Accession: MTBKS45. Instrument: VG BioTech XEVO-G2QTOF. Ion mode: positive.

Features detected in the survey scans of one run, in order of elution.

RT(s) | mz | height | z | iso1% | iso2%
182 | 341.089 | 4.5e2 | - | - | -
182 | 184.985 | 4.1e2 | - | - | -
182 | 139.040 | 5.2e2 | - | - | -
182 | 171.152 | 3.5e2 | - | - | -
183 | 354.003 | 3.4e2 | - | - | -
183 | 182.963 | 3.3e2 | - | - | -
183 | 96.962 | 3.8e2 | - | - | -
183 | 156.967 | 3.8e2 | - | - | -
184 | 182.986 | 6.7e2 | - | - | -
184 | 263.144 | 3.5e2 | - | - | -
184 | 159.966 | 3.8e2 | - | - | -
184 | 253.115 | 4.1e2 | - | - | -
185 | 203.129 | 4.8e2 | - | - | -
185 | 199.990 | 3.7e2 | - | - | -
185 | 253.113 | 4.2e2 | - | - | -
185 | 467.075 | 5.1e2 | 1 | 20 | -
185 | 184.117 | 6.3e2 | - | - | -
186 | 234.101 | 4.9e2 | - | - | -
186 | 169.979 | 5.1e2 | - | - | -
186 | 254.105 | 4.3e2 | - | - | -
187 | 130.160 | 4.1e2 | - | - | -
187 | 159.963 | 3.7e2 | - | - | -
187 | 188.071 | 4.5e2 | - | - | -
188 | 171.149 | 3.5e2 | - | - | -
188 | 202.130 | 3.9e2 | - | - | -
189 | 259.126 | 5.9e2 | - | - | -
189 | 498.170 | 7.2e2 | 1 | 28 | 11
189 | 239.048 | 5.3e2 | - | - | -
189 | 146.061 | 4.6e2 | - | - | -
189 | 817.177 | 3.6e2 | - | - | -
189 | 351.105 | 4.6e2 | - | - | -
189 | 351.101 | 3.3e2 | - | - | -
190 | 332.133 | 5.1e2 | - | - | -
190 | 391.096 | 4.7e2 | - | - | -
190 | 174.038 | 4.2e2 | - | - | -
190 | 504.988 | 3.5e2 | - | - | -
190 | 209.155 | 3.3e2 | - | - | -
190 | 370.119 | 6.5e2 | - | - | -
190 | 190.052 | 3.5e2 | - | - | -
190 | 174.035 | 4.7e2 | - | - | -
190 | 259.123 | 4.6e2 | - | - | -
191 | 327.206 | 4.4e2 | - | - | -
191 | 327.201 | 5.6e2 | - | - | -
191 | 287.137 | 4.2e2 | - | - | -
191 | 209.058 | 3.8e2 | - | - | -
192 | 182.988 | 5.0e2 | - | - | -
192 | 219.102 | 5.2e2 | - | - | -
193 | 89.508 | 5.6e2 | - | - | -
193 | 422.019 | 4.4e2 | - | - | -
194 | 96.962 | 3.8e2 | - | - | -
194 | 422.137 | 6.2e2 | - | - | -
194 | 440.151 | 5.2e2 | - | - | -
194 | 112.019 | 6.7e2 | - | - | -
194 | 440.144 | 5.1e2 | - | - | -
195 | 169.978 | 6.5e2 | - | - | -
195 | 287.055 | 3.6e2 | - | - | -
196 | 648.081 | 7.2e2 | 1 | 48 | -
196 | 154.992 | 4.1e2 | - | - | -
196 | 435.120 | 3.7e2 | 1 | 25 | -
196 | 597.176 | 4.9e2 | - | - | -
196 | 96.963 | 4.8e2 | - | - | -
196 | 287.059 | 3.7e2 | - | - | -
196 | 159.964 | 3.6e2 | - | - | -
196 | 597.168 | 3.4e2 | - | - | -
197 | 207.066 | 8.1e2 | - | - | -
197 | 279.087 | 4.5e2 | - | - | -
198 | 158.001 | 4.2e2 | - | - | -
199 | 137.988 | 3.4e2 | - | - | -
199 | 112.020 | 4.8e2 | - | - | -
199 | 171.150 | 4.6e2 | - | - | -
200 | 158.003 | 6.7e2 | - | - | -
200 | 98.513 | 4.3e2 | - | - | -
201 | 154.990 | 3.7e2 | - | - | -
201 | 199.989 | 5.2e2 | - | - | -
201 | 156.968 | 3.6e2 | - | - | -
201 | 465.189 | 3.5e2 | - | - | -
201 | 303.139 | 4.1e2 | - | - | -
201 | 159.964 | 3.8e2 | - | - | -
201 | 245.159 | 4.7e2 | - | - | -
201 | 174.970 | 4.2e2 | - | - | -
202 | 440.037 | 7.7e2 | - | - | -
202 | 425.084 | 4.8e2 | - | - | -
202 | 441.051 | 4.3e2 | - | - | -
202 | 175.040 | 8.2e2 | - | - | -
202 | 432.192 | 6.4e2 | - | - | -
202 | 386.122 | 6.5e2 | 1 | 33 | -
202 | 182.986 | 7.7e2 | - | - | -
202 | 111.522 | 3.4e2 | - | - | -
203 | 371.226 | 3.8e2 | - | - | -
203 | 409.107 | 4.8e2 | 1 | 34 | -
203 | 199.990 | 5.0e2 | - | - | -
203 | 409.113 | 3.6e2 | - | - | -
203 | 262.545 | 3.5e2 | - | - | -
204 | 456.147 | 4.5e2 | - | - | -
204 | 111.985 | 3.6e2 | - | - | -
204 | 294.100 | 4.2e2 | - | - | -
204 | 171.994 | 6.4e2 | - | - | -
204 | 262.549 | 4.7e2 | - | - | -
204 | 456.154 | 4.2e2 | - | - | -
204 | 89.507 | 6.0e2 | - | - | -
204 | 524.084 | 4.0e2 | - | - | -
204 | 244.099 | 3.7e2 | - | - | -
205 | 432.260 | 4.8e2 | 1 | 38 | -
205 | 182.983 | 7.1e2 | - | - | -
205 | 179.070 | 7.4e2 | 1 | 18 | -
205 | 175.150 | 4.1e2 | - | - | -
205 | 89.507 | 5.7e2 | - | - | -
205 | 440.114 | 4.1e2 | - | - | -
205 | 470.160 | 3.6e2 | - | - | -
205 | 169.979 | 5.1e2 | - | - | -
205 | 147.045 | 7.0e2 | 1 | 19 | -
205 | 189.128 | 7.0e2 | - | - | -
205 | 443.094 | 5.0e2 | - | - | -
205 | 123.118 | 4.5e2 | - | - | -
205 | 147.118 | 4.0e2 | - | - | -
205 | 450.203 | 3.7e2 | - | - | -
205 | 225.150 | 5.7e2 | - | - | -
205 | 96.962 | 5.1e2 | - | - | -
206 | 409.185 | 3.4e2 | - | - | -
206 | 110.016 | 4.1e2 | - | - | -
207 | 341.140 | 6.8e2 | - | - | -
207 | 208.070 | 3.6e2 | - | - | -
207 | 184.986 | 4.1e2 | - | - | -
207 | 469.163 | 3.8e2 | - | - | -
208 | 440.040 | 4.4e2 | - | - | -
208 | 159.965 | 3.6e2 | - | - | -
208 | 208.073 | 3.8e2 | - | - | -
208 | 98.513 | 3.8e2 | - | - | -
208 | 409.113 | 3.6e2 | - | - | -
208 | 199.989 | 4.9e2 | - | - | -
209 | 203.139 | 3.5e2 | - | - | -
209 | 432.188 | 5.5e2 | - | - | -
209 | 182.986 | 8.2e2 | - | - | -
210 | 89.507 | 5.9e2 | - | - | -
210 | 182.065 | 5.4e2 | - | - | -
210 | 171.992 | 5.2e2 | - | - | -
211 | 96.964 | 3.5e2 | - | - | -
211 | 89.508 | 6.9e2 | - | - | -
211 | 169.978 | 5.2e2 | 1 | 14 | -
211 | 154.991 | 4.7e2 | - | - | -
211 | 199.987 | 4.3e2 | - | - | -
211 | 169.980 | 5.6e2 | - | - | -
211 | 113.018 | 3.6e2 | - | - | -
212 | 225.150 | 7.1e2 | - | - | -
212 | 440.113 | 6.4e2 | - | - | -
212 | 227.152 | 4.3e2 | - | - | -
212 | 165.126 | 3.8e2 | - | - | -
212 | 163.113 | 5.0e2 | - | - | -
212 | 123.081 | 3.4e2 | - | - | -
213 | 161.134 | 5.0e2 | - | - | -
213 | 112.020 | 7.2e2 | - | - | -
213 | 425.158 | 5.2e2 | - | - | -
213 | 96.965 | 3.6e2 | - | - | -
213 | 227.150 | 3.3e2 | - | - | -
213 | 169.977 | 7.0e2 | - | - | -
213 | 135.118 | 5.0e2 | - | - | -
213 | 409.186 | 5.6e2 | - | - | -
213 | 433.272 | 3.6e2 | - | - | -
213 | 161.137 | 4.0e2 | - | - | -
213 | 1343.370 | 3.4e2 | - | - | -
214 | 156.965 | 4.0e2 | - | - | -
214 | 432.279 | 3.4e2 | - | - | -
214 | 269.062 | 4.4e2 | - | - | -
214 | 452.040 | 4.3e2 | - | - | -
214 | 238.074 | 7.1e2 | - | - | -
214 | 452.029 | 3.8e2 | - | - | -
215 | 1343.349 | 3.9e2 | - | - | -
215 | 532.999 | 3.9e2 | - | - | -
215 | 202.075 | 3.3e2 | - | - | -
215 | 186.080 | 3.9e2 | - | - | -
215 | 239.066 | 3.3e2 | - | - | -
215 | 199.990 | 3.7e2 | - | - | -
216 | 219.062 | 4.7e2 | - | - | -
216 | 199.987 | 4.4e2 | - | - | -
216 | 171.995 | 5.7e2 | - | - | -
216 | 238.076 | 3.5e2 | - | - | -
217 | 156.967 | 3.9e2 | - | - | -
217 | 328.032 | 4.6e2 | - | - | -
218 | 209.153 | 7.7e2 | - | - | -
218 | 171.148 | 3.4e2 | - | - | -
218 | 399.120 | 3.7e2 | - | - | -
218 | 96.962 | 3.5e2 | - | - | -
218 | 156.966 | 3.8e2 | - | - | -
219 | 154.989 | 4.0e2 | - | - | -
219 | 207.066 | 8.0e2 | - | - | -
219 | 354.122 | 3.7e2 | - | - | -
219 | 334.224 | 4.2e2 | 1 | 32 | -
220 | 209.045 | 7.9e2 | - | - | -
220 | 193.049 | 5.9e2 | - | - | -
220 | 191.037 | 3.9e2 | - | - | -
221 | 434.117 | 6.2e2 | - | - | -
221 | 443.290 | 3.5e2 | - | - | -
221 | 443.304 | 4.5e2 | - | - | -
221 | 163.040 | 5.4e2 | - | - | -
221 | 169.979 | 6.5e2 | - | - | -
221 | 648.074 | 3.5e2 | - | - | -
221 | 345.146 | 8.0e2 | - | - | -
221 | 443.297 | 7.0e2 | 1 | 35 | -
222 | 218.103 | 8.2e2 | - | - | -
222 | 154.993 | 3.6e2 | - | - | -
